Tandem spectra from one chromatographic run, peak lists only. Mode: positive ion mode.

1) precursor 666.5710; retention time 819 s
Peak m/z,relative abundance
204.097,124
253.195,110
277.211,159
302.274,282
303.280,103
330.316,101
360.248,111
365.205,105
383.206,126
391.214,151
586.525,114
606.552,138
622.542,141
663.458,186
663.546,430
664.478,128
664.553,894
666.569,999

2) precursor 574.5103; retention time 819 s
Peak m/z,relative abundance
102.056,131
121.100,118
212.235,282
236.233,285
252.265,241
254.244,130
254.280,130
255.246,140
296.253,241
297.257,119
371.341,115
424.258,109
529.430,156
532.503,144
571.442,145
571.490,119
572.451,125
574.509,999

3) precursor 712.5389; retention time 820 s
Peak m/z,relative abundance
245.224,87
262.248,87
267.043,69
301.152,452
301.207,70
338.247,75
340.260,79
540.389,75
634.504,96
652.520,210
653.520,97
694.531,140
695.529,79
709.493,81
709.594,83
710.530,97
710.573,103
712.538,999

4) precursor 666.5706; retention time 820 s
Peak m/z,relative abundance
105.082,114
121.098,119
157.100,116
204.099,137
244.151,127
277.209,249
295.228,127
302.278,259
303.290,145
357.272,123
496.316,119
604.540,116
606.555,371
622.543,121
623.543,116
663.546,306
664.554,905
666.568,999

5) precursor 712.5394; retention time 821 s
Peak m/z,relative abundance
165.125,53
186.121,54
301.151,155
303.258,61
334.273,61
634.503,152
635.501,109
652.517,286
653.526,120
694.521,164
695.527,61
696.530,75
709.465,58
709.502,86
709.552,74
710.521,88
710.581,126
712.538,999

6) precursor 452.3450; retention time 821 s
Peak m/z,relative abundance
103.054,94
105.064,69
118.049,67
133.099,81
146.113,56
170.091,143
171.095,55
174.110,135
182.095,188
184.109,84
185.112,79
216.098,79
228.098,350
229.103,98
351.225,79
406.341,245
407.341,94
452.344,999

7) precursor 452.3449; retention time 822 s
Peak m/z,relative abundance
103.053,82
104.056,98
128.104,175
129.107,109
131.049,127
148.109,89
174.109,257
182.094,149
184.111,172
185.116,113
205.154,108
216.099,104
228.098,282
310.349,85
349.305,98
406.338,321
407.340,98
452.343,999

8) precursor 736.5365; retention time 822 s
Peak m/z,relative abundance
262.176,77
399.125,83
400.312,108
414.294,117
415.300,88
443.341,113
638.538,77
652.518,106
653.529,115
664.582,72
676.517,180
678.528,88
692.597,102
718.535,75
720.541,88
733.514,222
734.520,216
736.535,999

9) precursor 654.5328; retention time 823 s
Peak m/z,relative abundance
107.084,67
163.143,75
215.170,87
316.218,66
320.287,92
344.287,73
357.272,89
367.213,89
460.326,71
576.506,79
594.512,110
635.545,70
636.529,85
638.534,175
651.537,104
652.480,377
652.536,379
654.534,999

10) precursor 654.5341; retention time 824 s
Peak m/z,relative abundance
144.076,82
191.171,90
248.234,93
285.147,86
338.312,148
343.160,91
357.271,178
576.502,85
594.509,153
595.517,140
635.529,83
636.526,125
637.510,94
638.542,88
651.543,197
652.486,355
652.556,295
654.533,999

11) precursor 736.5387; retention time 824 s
Peak m/z,relative abundance
95.083,164
211.142,162
255.164,145
285.246,126
321.260,147
400.312,375
443.360,147
460.335,138
551.494,126
652.520,301
653.519,144
676.513,407
677.517,134
678.534,145
718.533,168
733.521,225
734.523,421
736.539,999

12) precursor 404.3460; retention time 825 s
Peak m/z,relative abundance
110.096,163
121.100,142
122.094,159
123.116,125
133.097,146
134.094,138
138.056,132
146.091,125
162.090,125
168.098,204
180.045,144
180.098,600
241.114,127
304.291,214
358.201,144
358.340,999
359.341,339
404.346,952

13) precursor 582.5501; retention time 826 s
Peak m/z,relative abundance
107.084,65
143.081,68
182.059,63
196.170,63
197.109,67
211.076,60
262.250,77
271.128,67
303.268,62
308.287,72
334.266,63
386.302,60
521.502,73
522.456,81
579.521,65
580.338,107
580.532,187
582.551,999

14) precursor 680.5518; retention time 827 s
Peak m/z,relative abundance
100.074,27
144.064,28
186.124,27
490.283,29
600.501,24
602.519,61
603.522,76
618.542,24
620.530,296
621.535,90
622.534,58
662.541,134
663.543,88
664.554,29
677.548,29
678.535,333
678.763,28
680.552,999

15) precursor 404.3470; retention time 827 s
Peak m/z,relative abundance
122.093,205
135.089,89
136.109,115
137.131,109
168.094,169
171.099,93
177.987,151
180.098,867
181.106,92
189.124,91
198.841,104
295.230,97
323.935,97
358.341,624
359.341,141
360.348,145
387.303,116
404.345,999

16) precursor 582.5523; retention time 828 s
Peak m/z,relative abundance
117.067,61
121.097,92
137.077,60
137.095,72
166.083,73
201.164,95
301.206,78
439.264,66
497.305,60
506.804,60
522.462,114
570.846,62
579.341,153
579.392,90
580.345,75
580.376,90
580.542,117
582.554,999

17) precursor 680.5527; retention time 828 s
Peak m/z,relative abundance
131.085,17
177.115,16
602.520,94
603.521,44
604.530,22
620.530,220
621.538,86
622.538,61
638.538,32
660.530,28
662.543,85
663.554,40
664.554,26
677.758,31
678.096,29
678.539,282
678.771,16
680.552,999

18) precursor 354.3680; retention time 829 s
Peak m/z,relative abundance
123.078,101
130.125,69
135.064,130
136.072,91
148.073,146
160.072,90
171.074,70
176.104,104
177.111,69
190.123,120
204.136,130
246.181,131
257.190,96
284.293,660
285.296,75
286.293,74
314.243,72
354.369,999

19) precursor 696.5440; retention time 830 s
Peak m/z,relative abundance
144.061,29
165.088,30
279.233,28
303.284,25
319.227,44
321.234,28
347.212,25
357.271,33
358.307,26
636.526,99
637.531,42
638.552,26
654.535,28
678.534,25
693.103,33
693.495,36
694.523,54
696.544,999

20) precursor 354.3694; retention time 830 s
Peak m/z,relative abundance
95.047,54
95.085,67
109.064,73
133.078,60
137.939,53
148.075,74
149.072,54
159.070,59
208.038,64
229.192,53
254.209,53
260.201,58
275.205,100
279.204,57
284.290,279
285.285,54
286.212,66
354.368,999

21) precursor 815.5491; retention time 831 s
Peak m/z,relative abundance
117.091,99
157.100,48
175.129,75
177.114,50
186.130,32
233.171,81
302.218,35
447.282,66
505.333,73
563.368,45
621.410,41
622.411,35
678.447,34
680.456,35
737.503,42
807.543,34
813.551,39
815.550,999

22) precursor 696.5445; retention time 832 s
Peak m/z,relative abundance
140.065,19
197.110,18
250.731,17
303.267,21
325.261,21
357.272,20
634.506,20
636.527,123
637.524,80
638.528,29
654.531,25
675.538,20
678.535,27
679.458,19
693.408,19
693.491,39
694.526,46
696.544,999

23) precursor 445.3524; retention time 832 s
Peak m/z,relative abundance
105.070,65
117.056,56
121.102,63
143.071,110
144.079,999
145.081,303
149.135,54
154.088,58
201.990,54
219.225,55
232.284,54
233.109,58
302.278,174
303.288,93
373.080,54
424.391,91
443.325,93
445.349,230

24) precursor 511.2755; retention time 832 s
Peak m/z,relative abundance
142.936,999
145.065,136
166.072,123
235.113,132
262.802,110
285.819,110
291.187,128
327.232,128
328.292,134
335.788,113
367.176,119
370.336,124
469.375,134
491.379,117
508.839,119
509.139,137
509.437,332
511.269,202

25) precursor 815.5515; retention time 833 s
Peak m/z,relative abundance
117.093,53
157.103,60
190.159,53
206.139,77
233.169,67
371.232,98
448.310,62
481.293,51
485.279,53
505.335,80
603.386,49
621.436,71
655.847,51
679.447,107
680.452,58
719.490,69
737.490,60
815.547,999

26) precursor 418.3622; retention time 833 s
Peak m/z,relative abundance
94.066,82
97.065,59
136.107,107
138.053,111
148.112,86
149.021,144
150.124,79
182.114,107
194.115,420
195.117,71
231.098,59
241.881,62
316.296,202
317.311,60
330.315,83
362.295,63
372.354,362
418.362,999

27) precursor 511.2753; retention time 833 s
Peak m/z,relative abundance
131.070,120
133.089,133
142.937,999
144.932,128
153.088,109
201.044,101
219.172,198
223.192,114
233.127,111
252.055,106
279.828,111
323.239,106
334.805,171
345.151,101
375.268,102
381.791,237
509.436,270
509.593,108

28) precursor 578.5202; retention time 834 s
Peak m/z,relative abundance
142.940,66
164.919,50
165.146,48
167.142,50
275.278,48
320.326,48
321.270,75
411.316,50
514.468,48
534.501,52
558.497,84
559.464,53
559.505,80
560.512,231
561.511,157
575.518,52
576.509,257
578.521,999

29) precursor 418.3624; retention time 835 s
Peak m/z,relative abundance
94.065,105
136.108,132
138.053,160
148.109,130
149.022,112
151.073,77
151.127,65
152.071,118
182.113,144
194.115,297
195.120,120
304.296,116
316.296,125
317.305,84
330.310,105
372.354,165
373.359,92
418.361,999

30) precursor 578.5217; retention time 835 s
Peak m/z,relative abundance
135.113,42
164.919,83
212.230,55
254.233,31
321.276,35
469.220,28
535.517,32
558.493,58
559.499,29
560.366,40
560.509,248
561.513,127
562.525,39
575.400,27
576.302,34
576.423,36
576.508,180
578.521,999

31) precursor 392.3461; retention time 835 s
Peak m/z,relative abundance
121.095,160
133.099,153
135.066,147
136.108,134
149.020,418
150.124,136
155.114,141
182.113,198
183.113,138
213.044,141
221.189,249
263.134,141
278.284,326
279.278,200
290.282,256
346.342,547
347.342,358
392.345,999

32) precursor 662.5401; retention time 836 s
Peak m/z,relative abundance
102.054,133
107.083,168
134.096,108
205.143,114
359.271,133
380.313,129
385.234,154
396.316,109
560.513,758
561.520,171
562.517,231
602.521,330
603.517,119
642.513,123
646.546,117
659.517,117
660.520,692
662.540,999

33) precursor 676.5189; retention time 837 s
Peak m/z,relative abundance
142.936,154
229.188,147
355.256,170
357.277,375
358.274,186
359.285,120
402.259,125
598.484,120
600.512,228
601.514,163
602.523,181
616.502,289
617.504,168
618.514,455
620.530,321
660.526,169
673.524,145
676.521,999

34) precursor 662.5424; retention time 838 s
Peak m/z,relative abundance
328.704,146
354.313,166
366.318,179
374.229,155
382.316,175
409.218,164
496.290,139
560.507,575
561.508,490
581.367,145
589.523,139
602.520,417
619.524,139
622.531,190
646.549,152
659.512,152
660.533,401
662.537,999

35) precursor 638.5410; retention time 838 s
Peak m/z,relative abundance
129.070,133
175.127,149
176.086,133
336.299,287
338.319,203
355.066,175
355.254,138
408.209,131
431.277,128
433.724,133
579.521,195
620.524,147
622.395,133
635.514,252
635.571,177
636.457,130
636.517,833
638.540,999

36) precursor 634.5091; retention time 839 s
Peak m/z,relative abundance
66.918,62
133.099,89
157.096,99
191.180,65
223.145,75
233.172,63
262.219,67
279.237,96
300.182,64
313.201,73
336.301,88
336.345,76
347.248,74
373.161,76
462.283,68
576.471,99
631.459,77
634.510,999

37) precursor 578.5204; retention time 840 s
Peak m/z,relative abundance
164.917,21
179.042,15
264.263,70
282.276,16
286.279,15
340.297,21
354.307,19
466.859,17
558.487,23
560.509,340
560.588,18
561.513,202
561.580,18
562.517,16
575.399,21
576.400,15
576.508,46
578.521,999

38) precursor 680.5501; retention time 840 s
Peak m/z,relative abundance
161.130,88
512.832,80
600.501,177
601.509,83
602.525,142
618.510,204
619.524,133
620.535,259
621.533,160
660.529,181
662.541,77
677.518,177
678.106,93
678.459,78
678.470,129
678.532,762
678.779,129
680.551,999

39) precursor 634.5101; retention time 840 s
Peak m/z,relative abundance
166.090,62
174.092,66
175.136,73
177.111,59
216.116,65
232.205,60
250.253,59
263.005,60
327.231,69
333.384,59
336.291,85
355.298,66
357.278,72
432.281,67
525.461,63
632.469,79
632.514,84
634.510,999

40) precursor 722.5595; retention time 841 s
Peak m/z,relative abundance
141.187,77
191.791,76
195.089,74
373.322,74
379.039,83
395.751,76
405.235,85
480.808,80
521.112,83
526.311,98
537.964,85
662.537,207
663.537,95
719.491,104
719.532,128
720.542,319
720.657,104
722.560,999

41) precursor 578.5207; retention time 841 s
Peak m/z,relative abundance
109.097,14
164.918,25
231.189,14
264.264,35
276.172,14
331.897,21
340.293,16
378.312,15
477.384,14
558.484,17
560.511,314
561.515,114
562.518,42
576.414,18
576.504,30
578.521,999

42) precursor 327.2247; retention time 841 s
Peak m/z,relative abundance
159.075,49
181.045,50
186.213,51
188.870,50
210.879,52
212.879,51
215.885,92
216.897,80
231.119,57
233.903,51
236.894,69
237.122,52
243.880,62
249.116,58
251.907,53
284.291,62
325.209,206
327.226,999

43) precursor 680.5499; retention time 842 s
Peak m/z,relative abundance
142.939,83
399.286,77
497.300,64
506.294,89
600.505,86
601.518,95
602.521,110
603.506,77
618.519,139
619.516,80
620.535,197
621.526,170
660.521,157
661.528,93
663.541,111
677.524,96
678.535,678
680.550,999

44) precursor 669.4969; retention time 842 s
Peak m/z,relative abundance
117.093,69
117.114,75
243.212,70
339.265,91
357.282,107
365.334,67
366.345,76
369.225,94
414.297,113
417.234,151
610.482,69
621.407,67
666.563,177
667.394,269
667.478,202
667.561,93
667.657,69
669.494,999

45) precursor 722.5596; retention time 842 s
Peak m/z,relative abundance
297.183,51
322.221,53
340.292,58
350.273,53
352.710,53
383.218,52
512.274,51
564.283,57
640.427,52
662.547,150
662.622,77
663.551,53
664.548,59
704.470,62
719.486,76
719.533,86
720.553,117
722.560,999

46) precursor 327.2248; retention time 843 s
Peak m/z,relative abundance
136.075,84
165.114,53
169.093,50
211.888,44
212.861,46
215.121,54
215.892,76
220.860,59
222.858,44
223.866,46
228.890,63
233.893,57
237.174,49
253.901,47
256.291,55
309.822,44
325.209,100
327.224,999

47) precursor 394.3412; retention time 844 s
Peak m/z,relative abundance
106.064,8
134.095,146
135.098,17
322.248,20
323.256,34
324.258,9
394.341,999

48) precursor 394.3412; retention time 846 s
Peak m/z,relative abundance
134.095,159
135.097,12
322.247,21
323.255,35
324.258,9
394.341,999

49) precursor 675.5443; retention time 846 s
Peak m/z,relative abundance
135.115,65
147.114,49
161.131,48
163.144,62
175.146,53
195.136,63
215.176,77
247.165,93
247.237,56
261.181,89
265.248,85
275.196,66
283.260,131
284.260,51
311.267,74
339.263,136
357.273,999
358.276,282

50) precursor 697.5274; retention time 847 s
Peak m/z,relative abundance
117.093,39
321.245,46
323.253,115
324.253,45
355.312,39
387.177,39
394.340,39
397.262,54
414.295,65
415.288,56
424.827,41
457.908,40
618.499,39
648.190,39
694.526,53
695.441,68
695.531,85
697.524,999

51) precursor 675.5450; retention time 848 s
Peak m/z,relative abundance
147.114,62
149.129,61
161.130,61
163.146,108
175.145,62
215.176,78
221.150,99
243.206,88
247.166,77
247.238,71
261.180,106
265.247,112
275.195,73
283.258,93
311.268,64
339.263,156
357.274,999
358.276,353

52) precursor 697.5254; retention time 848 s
Peak m/z,relative abundance
109.099,50
149.131,52
158.076,71
165.079,46
229.152,70
313.195,49
321.237,57
323.249,151
358.271,68
387.306,49
397.267,79
403.235,45
414.293,71
432.744,45
438.343,49
618.517,68
695.516,126
697.525,999

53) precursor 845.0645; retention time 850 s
Peak m/z,relative abundance
165.087,136
175.130,129
175.893,145
186.119,122
206.132,127
347.217,163
401.035,111
418.285,108
447.285,181
473.162,113
481.422,131
607.146,111
621.402,264
628.375,160
743.468,113
766.532,140
827.463,165
845.068,999

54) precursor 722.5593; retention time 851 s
Peak m/z,relative abundance
133.082,80
143.084,85
180.106,85
181.108,78
287.173,78
337.190,80
401.247,88
505.325,84
576.376,79
645.528,81
662.544,131
663.539,109
665.546,79
704.553,146
719.500,89
719.538,176
720.512,129
722.560,999

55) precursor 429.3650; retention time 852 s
Peak m/z,relative abundance
121.098,134
137.093,145
139.074,85
163.110,230
165.089,999
165.114,91
166.091,269
175.109,98
176.078,89
177.089,195
177.123,114
178.089,99
191.104,118
203.138,82
205.118,262
219.136,99
233.150,83
429.365,253

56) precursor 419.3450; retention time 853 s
Peak m/z,relative abundance
105.066,87
116.989,87
125.057,125
153.053,999
154.053,186
154.117,112
173.010,91
184.195,102
223.025,93
237.152,97
271.170,92
305.286,83
308.231,88
358.210,129
365.238,199
366.240,89
417.352,97
419.350,169

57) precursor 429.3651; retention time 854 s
Peak m/z,relative abundance
109.099,54
137.093,83
149.093,144
159.115,74
163.110,245
165.088,999
166.093,99
175.107,65
177.088,190
178.088,84
191.104,159
192.109,55
201.124,87
204.105,54
205.119,115
219.135,132
233.151,61
429.365,124

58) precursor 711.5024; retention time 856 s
Peak m/z,relative abundance
105.076,128
158.080,117
219.176,124
276.978,122
305.171,122
342.197,137
349.228,179
367.222,126
394.710,121
441.769,121
563.360,124
565.391,119
611.364,122
651.486,351
652.493,170
707.423,142
709.494,225
711.499,999

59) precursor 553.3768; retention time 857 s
Peak m/z,relative abundance
114.096,54
142.939,141
149.129,66
247.242,73
262.247,69
263.191,106
306.032,54
313.176,999
314.180,306
314.240,77
315.173,76
514.361,54
516.468,63
534.493,59
535.487,64
536.501,75
550.477,56
553.379,632

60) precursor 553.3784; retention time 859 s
Peak m/z,relative abundance
142.937,55
165.107,66
262.250,84
263.195,110
263.250,41
280.260,62
313.175,999
314.176,165
315.173,75
534.492,58
535.474,47
536.500,56
551.351,75
553.376,457

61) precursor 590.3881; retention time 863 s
Peak m/z,relative abundance
97.085,205
213.978,150
328.017,181
351.220,160
371.240,198
380.233,236
389.236,253
407.211,160
447.280,210
467.285,169
485.449,155
487.825,162
511.270,222
548.512,153
549.420,165
584.808,176
587.406,262
590.387,999

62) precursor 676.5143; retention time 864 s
Peak m/z,relative abundance
151.145,112
168.028,90
173.075,79
222.226,86
273.245,83
303.265,80
377.258,82
389.242,76
494.186,80
589.847,76
617.512,80
618.512,95
619.506,78
634.509,142
635.643,80
660.506,116
673.454,85
676.515,999

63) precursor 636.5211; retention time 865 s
Peak m/z,relative abundance
102.045,119
154.154,111
283.251,94
321.231,95
322.193,104
338.309,280
357.217,106
401.256,95
474.254,98
502.309,107
536.494,107
537.525,111
545.332,104
612.902,94
618.499,116
622.417,130
634.518,123
636.518,999

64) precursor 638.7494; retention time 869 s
Peak m/z,relative abundance
99.044,82
111.082,91
270.119,89
285.332,89
338.310,132
357.261,89
396.769,86
453.288,89
453.801,79
482.793,87
496.325,92
558.485,109
580.522,85
584.399,79
594.516,89
618.513,87
636.517,999
638.753,150

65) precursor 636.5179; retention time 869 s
Peak m/z,relative abundance
142.938,96
177.051,96
255.161,112
272.127,105
317.164,101
317.192,109
327.218,101
336.294,134
346.149,102
354.864,107
381.815,98
389.236,153
401.247,126
409.262,112
453.280,110
545.387,101
634.500,168
636.524,999

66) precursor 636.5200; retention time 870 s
Peak m/z,relative abundance
155.038,85
213.071,82
244.162,78
322.193,79
338.311,144
352.285,88
355.261,76
358.272,84
370.309,80
401.247,80
453.788,78
466.803,84
598.392,78
618.519,120
634.400,117
634.497,119
634.532,84
636.520,999

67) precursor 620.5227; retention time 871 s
Peak m/z,relative abundance
131.064,87
159.093,103
182.079,87
270.923,91
311.003,88
315.223,92
374.233,95
389.246,162
393.960,121
433.877,111
457.968,88
467.301,88
468.290,94
477.975,98
540.003,133
558.489,99
618.409,117
620.526,999

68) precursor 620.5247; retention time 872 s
Peak m/z,relative abundance
117.090,67
135.079,73
165.089,69
200.119,68
261.158,76
351.945,112
393.958,65
416.945,77
442.933,68
468.311,74
477.985,119
489.307,67
489.828,63
539.998,223
558.009,63
560.507,111
563.364,97
620.524,999

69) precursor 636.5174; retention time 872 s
Peak m/z,relative abundance
162.096,106
209.129,117
224.135,119
274.056,131
318.304,130
360.325,124
394.878,117
399.068,106
490.827,160
523.323,106
574.365,113
576.491,135
618.509,416
619.501,117
633.388,108
634.493,234
634.598,106
636.515,999

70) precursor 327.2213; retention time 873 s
Peak m/z,relative abundance
118.962,54
150.125,58
188.112,61
194.867,87
212.878,96
215.884,219
222.860,74
227.019,54
228.888,87
232.851,57
233.893,112
243.878,177
256.887,68
261.883,73
264.891,56
288.159,54
325.209,237
327.220,999

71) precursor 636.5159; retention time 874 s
Peak m/z,relative abundance
156.009,88
163.094,119
165.093,114
196.082,91
261.110,101
306.246,133
315.244,97
362.290,94
389.175,128
517.329,104
535.493,89
564.905,96
618.505,185
619.443,99
619.507,188
633.394,109
634.693,115
636.514,999

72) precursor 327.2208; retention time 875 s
Peak m/z,relative abundance
100.954,111
115.962,96
116.066,83
151.096,119
203.884,89
210.880,82
211.154,81
212.878,83
216.879,103
220.864,167
222.865,106
230.875,95
233.895,363
234.896,94
243.876,126
266.034,82
325.207,155
327.219,999

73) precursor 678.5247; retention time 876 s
Peak m/z,relative abundance
144.060,137
186.119,114
237.931,109
273.185,151
274.069,105
294.701,133
431.249,114
431.924,114
449.268,109
586.523,107
596.511,109
618.504,140
651.443,133
660.520,289
661.506,112
662.552,105
676.506,347
678.528,999

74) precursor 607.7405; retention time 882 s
Peak m/z,relative abundance
154.864,711
186.116,615
199.840,596
244.161,538
331.204,528
359.118,817
380.234,999
380.731,528
389.299,547
428.152,643
437.772,577
438.279,577
467.815,547
495.814,720
563.351,730
605.375,538
605.414,547
606.068,624

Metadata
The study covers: Homo sapiens, Rattus norvegicus
Acquired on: maXis
Preparation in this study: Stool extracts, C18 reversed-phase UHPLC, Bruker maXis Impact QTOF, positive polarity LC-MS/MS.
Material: stool
Method: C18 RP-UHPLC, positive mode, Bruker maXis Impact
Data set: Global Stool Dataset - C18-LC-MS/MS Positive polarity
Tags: Stool
Repository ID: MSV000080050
